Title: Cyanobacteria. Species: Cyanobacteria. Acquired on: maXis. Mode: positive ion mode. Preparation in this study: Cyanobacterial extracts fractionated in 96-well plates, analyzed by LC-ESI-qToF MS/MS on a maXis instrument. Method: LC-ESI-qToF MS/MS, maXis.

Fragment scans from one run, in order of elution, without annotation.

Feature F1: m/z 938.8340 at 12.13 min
227.059 (619)
227.088 (127)
431.118 (228)
499.146 (131)
504.484 (181)
515.485 (135)
537.478 (155)
540.478 (153)
553.488 (305)
554.486 (232)
555.499 (142)
557.484 (165)
558.499 (142)
567.158 (183)
614.531 (142)
629.542 (432)
639.559 (144)
640.565 (137)
645.583 (146)
661.581 (434)
662.594 (298)
694.642 (135)
699.616 (999)
700.621 (561)
701.633 (204)
771.226 (230)
923.969 (193)
924.989 (129)

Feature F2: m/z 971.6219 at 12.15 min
159.040 (111)
201.063 (101)
227.060 (999)
363.098 (581)
364.101 (127)
365.105 (96)
398.444 (103)
421.030 (105)
431.117 (343)
494.813 (180)
495.807 (127)
499.153 (129)
520.489 (92)
542.478 (94)
546.543 (107)
567.158 (185)
567.528 (96)
600.515 (109)
635.188 (105)
703.193 (371)
708.194 (111)
771.227 (220)
836.877 (103)
906.793 (98)
907.267 (121)
968.155 (219)
969.048 (98)
970.058 (140)

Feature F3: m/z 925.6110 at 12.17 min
227.064 (777)
244.060 (298)
266.242 (244)
363.099 (316)
431.115 (339)
478.498 (258)
504.480 (325)
527.455 (235)
538.482 (312)
553.473 (258)
593.547 (384)
594.550 (280)
597.501 (307)
611.576 (235)
613.550 (294)
661.610 (348)
679.637 (334)
680.635 (240)
865.944 (353)
893.956 (637)
921.007 (325)
921.761 (307)
922.008 (999)
922.439 (253)
922.465 (357)
923.011 (574)
923.450 (244)
923.966 (908)

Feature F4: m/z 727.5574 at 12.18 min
159.040 (30)
319.101 (31)
363.098 (76)
375.434 (30)
685.765 (999)
686.766 (530)
687.777 (193)
688.767 (37)
725.927 (41)

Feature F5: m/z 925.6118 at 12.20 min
227.061 (370)
263.254 (114)
431.125 (181)
478.497 (186)
499.137 (117)
531.501 (153)
532.493 (272)
538.500 (212)
553.492 (241)
562.531 (136)
592.546 (272)
593.548 (319)
594.547 (167)
610.565 (200)
614.546 (150)
615.510 (131)
635.170 (124)
647.554 (224)
647.612 (129)
648.557 (281)
893.939 (200)
921.011 (184)
922.007 (999)
922.447 (234)
923.012 (412)
923.464 (207)
923.756 (117)
923.961 (307)

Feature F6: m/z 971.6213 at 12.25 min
159.039 (107)
227.060 (999)
306.335 (99)
363.103 (491)
364.105 (103)
388.475 (99)
431.121 (342)
485.424 (99)
494.818 (109)
499.140 (148)
543.550 (99)
567.166 (186)
573.521 (166)
611.513 (140)
615.608 (129)
641.567 (113)
693.576 (123)
703.201 (166)
729.642 (439)
730.644 (220)
803.067 (123)
839.234 (271)
840.264 (131)
953.994 (144)
955.004 (115)
956.017 (101)
969.185 (150)
970.036 (119)

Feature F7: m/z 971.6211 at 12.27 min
227.061 (999)
228.069 (177)
295.080 (258)
309.282 (131)
363.100 (218)
431.119 (384)
449.418 (152)
499.139 (156)
501.471 (192)
502.482 (152)
555.488 (116)
573.506 (156)
574.529 (129)
588.503 (152)
674.587 (135)
697.593 (120)
703.195 (454)
704.068 (118)
729.641 (737)
729.726 (218)
730.646 (222)
731.626 (156)
797.655 (116)
839.246 (205)
840.235 (133)
865.956 (148)
925.980 (131)
970.094 (220)

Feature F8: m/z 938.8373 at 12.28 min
227.060 (999)
295.083 (174)
431.120 (310)
500.459 (181)
504.490 (188)
517.483 (169)
538.490 (236)
553.486 (174)
554.548 (160)
558.493 (205)
559.481 (210)
567.162 (165)
583.512 (160)
607.547 (162)
613.531 (203)
635.197 (219)
637.609 (186)
661.584 (172)
699.617 (675)
700.630 (277)
703.185 (174)
846.975 (169)
847.974 (219)
848.973 (212)
923.977 (234)
935.028 (811)
936.026 (470)
937.027 (205)

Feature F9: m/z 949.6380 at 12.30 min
501.469 (167)
502.479 (179)
503.480 (105)
506.508 (77)
507.515 (100)
517.508 (999)
518.513 (408)
534.518 (305)
535.524 (195)
536.530 (88)
552.534 (91)
553.549 (68)
561.531 (70)
565.548 (138)
579.540 (119)
589.527 (145)
590.527 (89)
619.587 (366)
620.597 (474)
621.571 (716)
622.579 (246)
647.600 (100)
675.615 (140)
707.648 (900)
708.651 (432)
709.655 (126)
845.960 (114)
846.966 (91)

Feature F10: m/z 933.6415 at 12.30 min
159.035 (90)
227.061 (190)
448.112 (96)
457.061 (106)
479.477 (153)
493.502 (126)
503.487 (135)
506.489 (95)
507.517 (109)
520.536 (120)
550.523 (113)
563.533 (91)
577.562 (103)
589.540 (107)
635.186 (86)
830.959 (86)
831.971 (92)
845.970 (241)
846.973 (999)
847.978 (372)
848.974 (123)
849.978 (126)
873.973 (126)
874.973 (111)
883.952 (101)
901.981 (142)
902.983 (155)
903.987 (133)

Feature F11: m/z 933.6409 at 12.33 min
159.043 (57)
227.060 (166)
479.474 (105)
495.502 (57)
499.139 (62)
501.477 (85)
503.497 (83)
506.515 (105)
520.537 (70)
534.528 (97)
535.513 (62)
547.488 (71)
553.545 (61)
636.606 (119)
637.594 (58)
703.206 (58)
787.939 (79)
813.924 (73)
831.942 (59)
845.960 (78)
846.976 (999)
847.979 (522)
848.974 (244)
873.973 (189)
874.987 (78)
901.986 (118)
902.988 (80)
917.005 (104)

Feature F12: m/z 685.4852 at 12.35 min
159.040 (687)
226.121 (431)
227.060 (999)
295.076 (339)
329.396 (358)
359.203 (348)
372.425 (348)
399.025 (431)
405.453 (394)
410.285 (367)
431.110 (358)
432.677 (376)
448.131 (385)
474.488 (339)
480.220 (321)
502.242 (348)
546.754 (348)
548.761 (477)
573.124 (330)
616.810 (376)
617.844 (394)
635.189 (413)
650.738 (376)
671.636 (522)
681.927 (376)
682.752 (376)
682.900 (358)
683.759 (385)

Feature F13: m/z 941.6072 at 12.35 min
227.061 (620)
229.064 (205)
363.103 (280)
431.116 (487)
469.260 (155)
499.144 (282)
499.453 (242)
514.473 (220)
525.489 (232)
537.482 (370)
538.489 (215)
549.507 (160)
553.475 (150)
555.501 (165)
557.488 (155)
558.491 (177)
567.160 (185)
585.518 (242)
613.534 (240)
674.585 (197)
699.618 (999)
700.620 (632)
701.625 (165)
891.938 (232)
909.945 (157)
923.970 (145)
924.986 (222)
940.011 (322)

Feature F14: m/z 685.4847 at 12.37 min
135.117 (270)
152.153 (264)
227.061 (999)
231.038 (276)
244.064 (294)
295.086 (502)
312.082 (300)
363.104 (539)
446.280 (282)
457.463 (270)
480.463 (276)
483.234 (270)
494.138 (276)
494.793 (270)
497.511 (257)
499.135 (362)
512.662 (270)
523.878 (294)
545.789 (257)
548.625 (288)
555.697 (325)
560.654 (276)
584.733 (257)
635.196 (294)
678.239 (300)
682.852 (306)
683.782 (411)
683.910 (300)

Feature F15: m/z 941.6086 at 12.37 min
227.063 (650)
228.066 (219)
363.105 (318)
431.123 (287)
514.477 (196)
515.475 (173)
526.488 (233)
542.474 (224)
553.479 (272)
554.479 (153)
555.512 (156)
558.480 (219)
567.163 (241)
572.509 (233)
581.490 (287)
597.545 (156)
629.540 (264)
639.552 (312)
640.582 (162)
673.581 (199)
698.604 (304)
699.613 (999)
700.611 (519)
701.620 (241)
909.951 (241)
923.966 (167)
924.982 (219)
940.010 (695)

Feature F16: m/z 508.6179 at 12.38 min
227.060 (999)
234.260 (305)
243.051 (491)
244.780 (466)
306.279 (313)
326.731 (322)
371.336 (525)
372.340 (313)
373.343 (770)
393.825 (296)
422.154 (406)
439.370 (313)
440.341 (313)
441.344 (296)
449.727 (364)
451.692 (330)
454.000 (330)
471.465 (305)
473.049 (322)
492.749 (364)
506.807 (601)

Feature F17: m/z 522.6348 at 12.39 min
159.038 (207)
217.028 (268)
227.060 (201)
228.074 (179)
369.021 (169)
401.908 (176)
416.102 (176)
430.200 (163)
480.219 (236)
485.972 (176)
498.208 (217)
519.853 (179)
520.831 (999)
520.907 (188)

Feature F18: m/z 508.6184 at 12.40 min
146.185 (694)
224.245 (813)
227.068 (830)
228.065 (728)
235.162 (626)
238.108 (694)
307.032 (593)
339.057 (762)
348.327 (728)
365.809 (644)
371.345 (610)
372.353 (999)
376.044 (593)
390.474 (728)
437.380 (813)
439.368 (593)
441.348 (610)
464.772 (610)
470.860 (779)
472.027 (779)
486.797 (881)
493.739 (593)
505.581 (576)
506.481 (508)

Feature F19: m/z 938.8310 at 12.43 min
159.043 (180)
227.059 (999)
363.099 (454)
431.117 (334)
522.839 (123)
537.484 (198)
553.494 (233)
554.513 (130)
567.164 (125)
570.496 (121)
586.529 (125)
635.182 (132)
661.593 (132)
699.616 (606)
700.621 (564)
703.196 (130)
771.220 (248)
847.972 (184)
848.971 (191)
849.010 (213)
849.972 (138)
874.973 (130)
875.983 (123)
879.229 (136)
923.960 (230)
935.025 (327)
936.017 (389)
936.351 (138)

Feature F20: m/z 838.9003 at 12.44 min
159.040 (147)
175.204 (59)
227.059 (999)
229.065 (164)
286.993 (69)
295.085 (157)
353.012 (66)
363.102 (444)
364.096 (72)
431.120 (581)
431.840 (61)
432.125 (89)
438.400 (70)
499.142 (189)
501.148 (80)
506.053 (59)
531.109 (67)
541.156 (58)
567.162 (761)
568.163 (258)
569.165 (63)
597.197 (68)
635.180 (182)
636.181 (63)
703.200 (784)
705.200 (82)
771.219 (180)
821.018 (64)

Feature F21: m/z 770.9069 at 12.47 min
159.040 (351)
227.059 (999)
233.268 (91)
285.055 (65)
295.081 (135)
300.351 (87)
363.101 (308)
364.098 (68)
365.106 (73)
366.262 (70)
409.353 (70)
415.506 (67)
431.121 (416)
433.120 (122)
455.885 (81)
486.507 (137)
488.510 (98)
499.143 (621)
500.144 (91)
534.451 (73)
567.161 (386)
568.167 (113)
635.187 (283)
703.214 (83)
733.652 (73)
739.847 (98)
767.874 (75)
770.913 (434)
